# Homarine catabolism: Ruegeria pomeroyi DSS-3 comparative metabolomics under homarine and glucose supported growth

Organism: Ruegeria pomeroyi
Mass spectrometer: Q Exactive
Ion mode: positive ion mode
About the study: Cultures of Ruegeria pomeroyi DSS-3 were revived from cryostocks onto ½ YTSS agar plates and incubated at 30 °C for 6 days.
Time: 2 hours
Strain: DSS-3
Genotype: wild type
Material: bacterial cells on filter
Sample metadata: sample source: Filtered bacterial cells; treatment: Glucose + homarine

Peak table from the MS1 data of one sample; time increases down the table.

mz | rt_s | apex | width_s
262.1034 | 754 | 2.2e4 | 14
138.0913 | 754 | 5.6e4 | 6
180.0867 | 755 | 2.4e4 | 14
97.9918 | 757 | 1.6e5 | 65
316.1883 | 757 | 5.8e4 | 107
227.0639 | 757 | 1.6e4 | 14
94.0456 | 758 | 3.5e4 | 32
378.1496 | 758 | 1.9e4 | 16
546.1806 | 758 | 1.9e4 | 16
263.1237 | 758 | 3.4e4 | 12
435.1043 | 758 | 2.8e4 | 15
477.1035 | 758 | 1.7e4 | 13
332.1622 | 758 | 1.6e4 | 46
455.1232 | 758 | 1.5e4 | 14
250.0935 | 759 | 3.1e4 | 19
483.1101 | 759 | 2.9e4 | 16
371.1867 | 760 | 9.1e4 | 14
379.1499 | 760 | 4.8e4 | 14
392.1161 | 760 | 3.1e4 | 12
140.0373 | 760 | 2.7e4 | 18
60.0673 | 760 | 2.6e4 | 9
337.1532 | 760 | 1.8e4 | 11
731.3026 | 762 | 7.9e4 | 11
418.1594 | 762 | 2.6e4 | 17
262.0744 | 762 | 2.0e4 | 11
60.0582 | 762 | 1.6e5 | 14
588.2336 | 762 | 3.8e4 | 13
726.3465 | 762 | 2.4e4 | 10
730.2991 | 762 | 2.2e4 | 10
304.1615 | 763 | 2.7e4 | 26
433.1030 | 763 | 2.5e4 | 14
375.1390 | 763 | 2.1e4 | 14
461.1282 | 764 | 6.7e4 | 15
434.1373 | 764 | 3.3e4 | 15
374.1945 | 764 | 2.4e4 | 12
401.1388 | 765 | 3.3e4 | 21
429.0397 | 765 | 1.8e4 | 17
171.0843 | 765 | 1.7e4 | 49
291.1186 | 766 | 3.1e4 | 9
138.0913 | 768 | 6.2e4 | 15
112.0509 | 768 | 5.3e4 | 85
60.0674 | 768 | 3.1e4 | 35
424.0184 | 768 | 1.7e4 | 10
324.0591 | 769 | 1.2e5 | 12
428.0367 | 770 | 1.4e5 | 21
346.0409 | 770 | 4.6e4 | 9
450.0190 | 770 | 3.6e4 | 20
140.0373 | 772 | 2.7e4 | 34
200.9747 | 773 | 6.2e4 | 11
255.0287 | 773 | 2.2e4 | 10
468.9202 | 773 | 1.7e4 | 6
194.9668 | 774 | 3.4e4 | 11
356.9780 | 774 | 1.7e4 | 4
240.9671 | 775 | 2.3e4 | 13
276.1555 | 777 | 3.4e4 | 11
109.0288 | 777 | 1.8e4 | 17
506.0993 | 779 | 9.6e4 | 16
528.0814 | 779 | 3.8e4 | 16
87.0923 | 780 | 1.3e5 | 4
69.0455 | 780 | 8.6e4 | 4
156.9907 | 780 | 8.1e4 | 5
91.0508 | 780 | 6.1e4 | 50
117.0662 | 780 | 5.6e4 | 4
131.0817 | 780 | 3.4e4 | 7
115.0868 | 780 | 3.3e4 | 4
283.0190 | 780 | 2.5e4 | 26
141.0659 | 780 | 1.7e4 | 35
143.0816 | 780 | 1.6e4 | 23
550.0634 | 781 | 2.3e4 | 18
198.9649 | 783 | 3.5e4 | 9
356.8804 | 784 | 3.7e4 | 67
84.0643 | 786 | 1.2e5 | 23
137.9839 | 786 | 6.1e4 | 38
449.0774 | 786 | 2.4e4 | 19
96.0813 | 786 | 1.6e4 | 234
62.9825 | 787 | 1.3e5 | 82
427.0952 | 787 | 7.4e4 | 17
112.0621 | 787 | 4.3e4 | 17
300.9768 | 787 | 2.8e4 | 36
277.0976 | 787 | 2.0e4 | 26
294.8771 | 787 | 2.0e4 | 45
483.0149 | 787 | 1.7e4 | 14
86.0970 | 787 | 1.6e4 | 94
218.9365 | 788 | 5.9e4 | 46
140.9591 | 788 | 4.4e4 | 42
219.0054 | 788 | 3.9e4 | 13
313.0294 | 788 | 3.0e4 | 13
96.0561 | 788 | 2.2e4 | 16
275.9280 | 788 | 2.1e4 | 40
165.0708 | 788 | 1.8e4 | 36
80.9485 | 788 | 1.6e4 | 40
237.0159 | 789 | 2.4e4 | 13
273.0369 | 790 | 2.6e4 | 11
240.9183 | 790 | 2.4e4 | 33
294.9725 | 790 | 2.1e4 | 24
401.8871 | 790 | 1.8e4 | 66
868.1370 | 790 | 1.6e4 | 15
299.9429 | 791 | 2.0e4 | 38
197.1224 | 792 | 4.3e4 | 49
163.0329 | 792 | 1.8e4 | 50
